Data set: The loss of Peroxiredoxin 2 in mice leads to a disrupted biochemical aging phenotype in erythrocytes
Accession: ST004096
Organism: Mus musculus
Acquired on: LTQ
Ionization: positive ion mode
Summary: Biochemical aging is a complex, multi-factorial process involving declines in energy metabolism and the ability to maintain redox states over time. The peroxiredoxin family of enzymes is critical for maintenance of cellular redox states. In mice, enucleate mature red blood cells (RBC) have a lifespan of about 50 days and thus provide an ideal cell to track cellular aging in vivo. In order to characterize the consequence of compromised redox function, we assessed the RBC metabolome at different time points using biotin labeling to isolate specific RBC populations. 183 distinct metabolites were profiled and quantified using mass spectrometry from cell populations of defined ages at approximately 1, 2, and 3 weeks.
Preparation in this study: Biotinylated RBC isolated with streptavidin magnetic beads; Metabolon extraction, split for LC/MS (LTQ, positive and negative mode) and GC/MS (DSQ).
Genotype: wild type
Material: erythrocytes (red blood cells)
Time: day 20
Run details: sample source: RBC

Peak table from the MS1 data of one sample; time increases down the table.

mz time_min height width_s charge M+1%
207.1 5.93 3.5e4 19 - -
176.1 5.93 2.3e4 13 - -
845.7 5.93 2.1e4 2 - -
304.2 5.93 2.1e4 5 - -
956.3 5.93 2.0e4 4 - -
155.1 5.93 1.5e4 5 - -
866.3 5.93 1.4e4 3 - -
306.3 5.93 1.3e4 3 - -
548.0 5.94 4.4e4 3 - -
837.7 5.94 2.8e4 2 - -
309.1 5.94 1.4e4 4 - -
346.1 5.94 1.3e4 5 - -
803.4 5.95 4.0e4 2 - -
717.3 5.95 3.4e4 2 - -
771.4 5.95 2.4e4 2 - -
637.8 5.95 2.2e4 2 - -
193.2 5.95 1.7e4 14 - -
613.9 5.95 1.4e4 3 - -
816.4 5.95 6.6e4 6 - -
428.1 5.95 3.0e4 3 - -
425.4 5.95 2.5e4 2 - -
799.4 5.95 2.5e4 2 - -
814.7 5.95 2.2e4 3 - -
645.4 5.95 2.0e4 3 - -
617.9 5.95 1.5e4 4 - -
302.1 5.95 1.4e4 7 - -
257.2 5.95 1.4e4 3 - -
485.0 5.95 1.4e4 3 - -
934.1 5.95 1.2e4 2 - -
101.2 5.96 8.1e4 43 - -
180.1 5.96 4.9e4 4 - -
815.5 5.96 3.5e4 4 - -
821.2 5.96 2.9e4 3 - -
367.3 5.96 2.1e4 2 - -
287.0 5.96 2.0e4 2 - -
851.6 5.96 1.3e4 2 - -
206.2 5.97 4.2e4 4 - -
546.1 5.97 3.8e4 4 - -
662.6 5.97 3.8e4 3 - -
336.6 5.97 3.6e4 3 - -
223.1 5.97 3.0e4 20 - -
700.6 5.97 2.0e4 2 - -
163.1 5.97 1.8e4 2 - -
267.2 5.97 1.6e4 7 - -
284.5 5.97 1.4e4 3 - -
243.2 5.97 1.2e4 4 - -
929.4 5.97 1.2e4 3 - -
383.6 5.97 5.5e4 3 - -
642.5 5.97 1.3e4 3 - -
701.5 5.98 7.6e4 3 1 48
456.0 5.98 6.3e4 2 - -
705.8 5.98 4.4e4 5 1 47
723.5 5.98 4.2e4 3 - -
731.0 5.98 3.2e4 4 - -
838.7 5.98 2.8e4 2 - -
100.2 5.98 2.7e4 5 - -
433.3 5.98 2.6e4 4 - -
860.7 5.98 2.5e4 4 - -
665.1 5.98 2.5e4 4 - -
542.3 5.98 1.9e4 2 - -
553.2 5.98 1.7e4 2 - -
818.8 5.99 9.0e4 4 1 65
624.5 5.99 7.6e4 2 - -
904.4 5.99 4.5e4 4 - -
854.4 5.99 2.8e4 4 - -
773.4 5.99 2.4e4 2 - -
718.3 5.99 1.4e4 4 - -
755.8 6.00 5.4e4 3 - -
874.3 6.00 4.7e4 5 - -
496.7 6.00 4.7e4 5 - -
833.1 6.00 4.7e4 4 - -
603.5 6.00 4.5e4 3 1 58
877.6 6.00 3.1e4 5 - -
490.4 6.00 2.0e4 2 - -
303.3 6.00 1.9e4 5 - -
851.9 6.00 1.8e4 5 - -
871.3 6.00 1.6e4 4 - -
896.4 6.00 1.5e4 4 - -
795.4 6.00 8.5e4 2 - -
507.8 6.00 4.0e4 2 - -
634.5 6.00 3.4e4 2 - -
792.9 6.00 3.0e4 5 - -
588.7 6.00 1.2e4 3 - -
739.4 6.00 1.1e4 4 - -
836.5 6.01 4.5e4 3 - -
847.2 6.01 4.5e4 5 1 69
319.3 6.01 2.5e4 3 - -
310.4 6.01 1.4e4 3 - -
622.4 6.01 3.8e4 3 - -
891.6 6.01 3.1e4 5 - -
867.3 6.01 2.6e4 5 - -
635.7 6.01 2.3e4 5 - -
744.4 6.02 7.6e4 5 1 53
789.5 6.02 7.2e4 2 - -
835.9 6.02 5.3e4 5 - -
565.2 6.02 3.1e4 3 - -
873.2 6.02 2.9e4 4 - -
754.5 6.02 2.5e4 2 - -
902.0 6.02 1.6e4 5 - -
792.3 6.03 9.2e4 4 - -
503.4 6.03 5.3e4 2 - -
459.3 6.03 3.7e4 2 - -
530.5 6.03 3.0e4 3 - -
517.6 6.03 2.6e4 3 - -
955.5 6.03 1.5e4 2 - -
526.5 6.03 1.4e4 7 - -
528.8 6.04 6.4e4 3 - -
494.6 6.04 4.8e4 4 - -
367.3 6.04 2.6e4 2 - -
756.7 6.04 2.5e4 3 - -
388.3 6.04 2.2e4 10 - -
693.6 6.04 2.1e4 6 - -
525.9 6.04 1.5e4 3 - -
372.2 6.04 1.4e4 2 - -
456.1 6.05 3.7e4 10 - -
894.7 6.05 1.6e4 4 - -
369.2 6.05 1.3e4 4 - -
820.2 6.06 7.5e4 2 - -
130.2 6.06 4.9e4 9 - -
406.4 6.06 2.6e4 3 - -
403.5 6.06 1.8e4 2 - -
137.2 6.06 1.6e4 5 - -
444.1 6.06 1.4e4 2 - -
910.9 6.06 1.2e4 2 - -
133.1 6.06 5.6e4 2 - -
845.3 6.06 2.8e4 1 - -
529.8 6.06 2.8e4 3 - -
405.5 6.06 2.6e4 3 - -
672.3 6.06 2.3e4 4 - -
522.1 6.06 2.3e4 4 - -
838.1 6.06 1.5e4 2 - -
407.6 6.07 5.8e4 3 - -
129.1 6.07 5.2e4 9 - -
427.1 6.07 4.8e4 16 1 42
794.3 6.07 3.1e4 2 - -
757.4 6.07 2.8e4 3 - -
662.1 6.07 2.6e4 4 - -
365.5 6.07 2.5e4 6 - -
400.4 6.07 2.0e4 3 - -
779.9 6.07 2.0e4 2 - -
864.7 6.07 1.9e4 4 - -
451.0 6.07 1.8e4 4 - -
587.0 6.07 1.3e4 4 - -
695.4 6.07 1.3e4 3 - -
134.1 6.07 1.2e4 3 - -
366.5 6.07 1.2e4 4 - -
524.2 6.08 4.5e4 2 - -
509.9 6.08 4.2e4 3 - -
745.4 6.08 3.6e4 3 - -
716.2 6.08 2.0e4 3 - -
580.0 6.08 1.3e4 2 - -
644.8 6.08 1.2e4 3 - -
316.0 6.08 1.1e4 8 - -
846.4 6.09 4.5e4 3 1 84
329.3 6.09 3.5e4 3 - -
691.3 6.09 3.1e4 3 - -
608.2 6.09 2.1e4 4 - -
841.7 6.09 2.0e4 3 - -
563.9 6.09 2.0e4 4 - -
862.8 6.09 1.8e4 2 - -
145.2 6.09 1.2e4 5 - -
205.9 6.09 9.1e4 2 - -
800.0 6.09 6.4e4 7 - -
425.0 6.09 5.7e4 4 - -
823.4 6.09 4.5e4 8 - -
843.7 6.09 3.9e4 4 - -
517.1 6.09 2.9e4 3 - -
231.1 6.09 2.6e4 2 - -
368.3 6.09 2.5e4 5 - -
845.0 6.09 2.3e4 3 - -
578.5 6.09 2.2e4 4 1 49
389.4 6.09 1.9e4 4 - -
880.4 6.09 1.7e4 4 - -
317.9 6.09 1.7e4 4 - -
902.6 6.09 1.6e4 2 - -
556.1 6.09 1.6e4 4 - -
627.5 6.09 1.4e4 7 - -
491.1 6.09 1.3e4 3 - -
467.9 6.10 8.7e4 3 1 31
431.5 6.10 7.9e4 2 - -
817.3 6.10 6.6e4 4 - -
816.0 6.10 6.3e4 4 - -
194.2 6.10 4.9e4 3 - -
210.2 6.10 4.1e4 5 - -
836.3 6.10 4.0e4 3 - -
842.3 6.10 3.4e4 7 - -
846.9 6.10 3.3e4 3 - -
647.5 6.10 2.9e4 2 - -
518.2 6.10 2.8e4 1 - -
437.0 6.10 2.8e4 4 - -
470.2 6.10 2.6e4 8 - -
447.2 6.10 2.6e4 3 - -
726.0 6.10 2.5e4 4 - -
322.5 6.10 2.4e4 6 - -
243.1 6.10 2.4e4 10 - -
344.2 6.10 2.2e4 5 - -
242.1 6.10 2.2e4 2 - -
701.8 6.10 2.1e4 6 - -
274.2 6.10 2.0e4 4 - -
884.0 6.10 1.8e4 3 - -
276.1 6.10 1.8e4 6 - -
934.5 6.10 1.6e4 5 - -
474.4 6.10 1.6e4 3 - -
709.4 6.10 1.1e4 3 - -
834.4 6.11 8.6e4 3 - -
815.5 6.11 5.2e4 5 - -
390.4 6.11 5.0e4 4 - -
840.0 6.11 4.9e4 2 - -
816.5 6.11 4.6e4 3 - -
849.7 6.11 4.3e4 2 - -
896.5 6.11 4.1e4 4 1 87
844.5 6.11 4.1e4 3 - -
839.2 6.11 4.1e4 3 - -
832.3 6.11 3.8e4 5 - -
362.1 6.11 3.7e4 3 - -
842.9 6.11 3.7e4 6 - -
692.4 6.11 3.3e4 4 - -
780.6 6.11 3.2e4 3 - -
489.7 6.11 2.7e4 3 - -
887.4 6.11 2.2e4 3 - -
228.3 6.11 2.1e4 6 - -
256.1 6.11 1.9e4 5 - -
540.6 6.11 1.8e4 3 - -
519.0 6.11 1.7e4 5 - -
511.3 6.11 1.7e4 5 - -
889.6 6.11 1.6e4 6 - -
704.4 6.11 1.5e4 7 - -
570.3 6.11 1.4e4 5 - -
457.3 6.11 1.3e4 5 - -
681.5 6.11 6.6e4 2 1 60
332.8 6.11 4.3e4 9 - -
504.3 6.11 4.1e4 9 - -
652.4 6.11 2.9e4 7 - -
429.2 6.11 2.8e4 3 - -
415.6 6.11 2.4e4 5 - -
286.1 6.11 2.3e4 8 - -
648.3 6.11 2.3e4 2 - -
861.5 6.11 2.2e4 4 - -
479.6 6.11 2.1e4 4 - -
473.5 6.11 2.0e4 3 - -
222.1 6.11 1.9e4 4 - -
703.8 6.11 1.8e4 3 - -
800.9 6.12 8.0e4 11 - -
435.1 6.12 5.8e4 7 - -
436.1 6.12 4.6e4 4 - -
822.2 6.12 3.4e4 7 - -
450.0 6.12 3.1e4 6 - -
313.2 6.12 3.0e4 4 - -
823.9 6.12 2.9e4 5 - -
533.1 6.12 2.6e4 4 - -
673.0 6.12 2.5e4 3 - -
230.2 6.12 2.3e4 7 - -
321.1 6.12 2.1e4 4 - -
675.3 6.12 2.0e4 2 - -
503.2 6.13 7.3e4 8 - -
328.1 6.13 5.3e4 2 - -
399.2 6.13 4.1e4 2 - -
774.3 6.13 4.0e4 4 - -
323.7 6.13 3.9e4 4 - -
507.3 6.13 3.9e4 16 - -
296.1 6.13 3.8e4 6 - -
306.3 6.13 2.9e4 3 - -
680.8 6.13 2.7e4 3 - -
303.6 6.13 2.7e4 4 - -
345.2 6.13 2.4e4 13 - -
895.4 6.13 2.2e4 9 - -
900.2 6.13 2.2e4 7 - -
373.3 6.13 2.1e4 5 - -
871.7 6.13 1.7e4 3 - -
326.6 6.13 8.2e4 5 - -
218.8 6.13 5.2e4 7 - -
223.1 6.13 4.5e4 4 - -
490.3 6.13 3.6e4 8 - -
538.0 6.13 3.2e4 4 - -
267.1 6.13 2.9e4 7 - -
730.3 6.13 2.6e4 11 - -
458.2 6.13 2.2e4 2 - -
591.4 6.13 2.1e4 4 - -
868.7 6.13 2.0e4 4 - -
499.3 6.13 2.0e4 7 - -
471.2 6.13 1.5e4 4 - -
328.8 6.14 7.8e4 6 - -
615.6 6.14 5.4e4 3 - -
428.1 6.14 5.1e4 6 - -
770.4 6.14 3.9e4 8 - -
148.3 6.14 3.7e4 6 - -
659.2 6.14 3.2e4 2 - -
902.0 6.14 3.0e4 4 - -
780.0 6.14 2.4e4 5 - -
879.6 6.14 2.3e4 3 - -
674.2 6.14 2.2e4 6 - -
315.3 6.14 2.0e4 5 - -
346.1 6.14 2.0e4 2 - -
541.7 6.14 1.9e4 2 - -
461.3 6.14 1.8e4 4 - -
522.6 6.14 1.7e4 8 - -
375.3 6.14 1.6e4 2 - -
371.2 6.14 1.4e4 2 - -
732.0 6.14 1.3e4 3 - -
317.2 6.14 1.3e4 4 - -
336.9 6.15 5.4e4 5 - -
777.2 6.15 4.9e4 3 - -
784.7 6.15 4.2e4 2 - -
898.3 6.15 3.3e4 5 1 68
190.1 6.15 3.2e4 6 - -
259.1 6.15 2.6e4 10 - -
292.1 6.15 2.3e4 5 - -
289.2 6.15 2.3e4 9 - -
372.3 6.15 2.1e4 5 - -
878.6 6.15 2.0e4 6 - -
855.9 6.15 1.9e4 2 - -
132.2 6.15 1.4e4 8 - -
516.3 6.15 1.3e4 5 - -
483.2 6.15 9.0e4 3 - -
752.2 6.15 7.2e4 7 1 47
356.2 6.15 5.0e4 14 - -
361.9 6.15 3.9e4 3 - -
385.3 6.15 3.5e4 8 - -
336.1 6.15 3.0e4 7 - -
406.5 6.15 2.9e4 3 - -
798.6 6.15 2.8e4 10 - -
768.2 6.15 2.4e4 7 - -
896.0 6.15 2.4e4 3 - -
733.3 6.15 2.0e4 3 - -
706.1 6.15 2.0e4 6 - -
873.4 6.15 2.0e4 3 - -
158.2 6.15 2.0e4 8 - -
690.0 6.15 1.9e4 6 - -
741.2 6.15 1.9e4 3 - -
529.1 6.15 1.8e4 4 - -
352.1 6.15 1.8e4 11 - -
260.1 6.15 1.8e4 12 - -
347.2 6.15 1.7e4 11 - -
607.0 6.15 1.2e4 2 - -
495.2 6.16 5.2e4 9 - -
593.4 6.16 5.0e4 2 1 51
840.9 6.16 4.4e4 6 - -
268.1 6.16 4.3e4 12 - -
414.6 6.16 4.1e4 3 - -
616.7 6.16 3.2e4 3 - -
270.2 6.16 3.2e4 6 - -
468.0 6.16 3.1e4 3 - -
957.3 6.16 2.7e4 3 - -
284.1 6.16 2.5e4 22 - -
644.2 6.16 2.3e4 4 - -
265.1 6.16 2.3e4 14 - -
467.0 6.16 2.2e4 7 - -
611.3 6.16 2.1e4 4 - -
609.4 6.16 2.1e4 3 - -
705.5 6.16 2.1e4 4 - -
694.7 6.16 1.9e4 5 - -
348.2 6.16 1.4e4 5 - -
312.4 6.17 6.5e4 3 - -
723.9 6.17 5.9e4 3 - -
848.6 6.17 5.0e4 7 - -
313.3 6.17 4.8e4 5 - -
875.8 6.17 4.0e4 2 - -
717.6 6.17 4.0e4 5 - -
213.0 6.17 3.9e4 2 - -
210.1 6.17 3.6e4 4 - -
191.1 6.17 3.5e4 13 - -
534.2 6.17 3.3e4 3 - -
258.1 6.17 2.9e4 9 - -
618.0 6.17 2.8e4 3 - -
627.1 6.17 2.7e4 4 - -
491.3 6.17 2.6e4 7 - -
663.3 6.17 2.6e4 8 - -
404.5 6.17 2.5e4 4 - -
900.7 6.17 2.4e4 3 - -
492.1 6.17 2.3e4 5 - -
386.7 6.17 2.3e4 5 - -
367.2 6.17 2.2e4 8 - -
648.6 6.17 1.9e4 4 - -
631.1 6.17 1.7e4 2 - -
342.3 6.17 1.6e4 6 - -
564.4 6.17 1.6e4 5 - -
137.2 6.17 1.6e4 3 - -
451.2 6.17 1.5e4 3 - -
642.1 6.17 1.3e4 4 - -
303.9 6.17 8.2e4 4 - -
746.4 6.17 6.4e4 6 - -
400.6 6.17 6.3e4 3 - -
223.0 6.17 6.2e4 17 - -
279.1 6.17 6.0e4 9 - -
571.5 6.17 5.9e4 3 1 48
510.6 6.17 4.9e4 6 - -
875.4 6.17 4.8e4 3 - -
508.5 6.17 4.7e4 3 - -
524.6 6.17 3.5e4 4 - -
240.1 6.17 3.2e4 9 - -
837.0 6.17 3.0e4 10 - -
496.3 6.17 2.8e4 2 - -
605.0 6.17 2.7e4 6 - -
569.8 6.17 2.6e4 2 - -
290.2 6.17 2.4e4 8 - -
502.0 6.17 2.3e4 4 - -
552.8 6.17 2.3e4 3 - -
462.3 6.17 2.2e4 6 - -
310.0 6.17 2.2e4 3 - -
551.6 6.17 1.6e4 5 - -
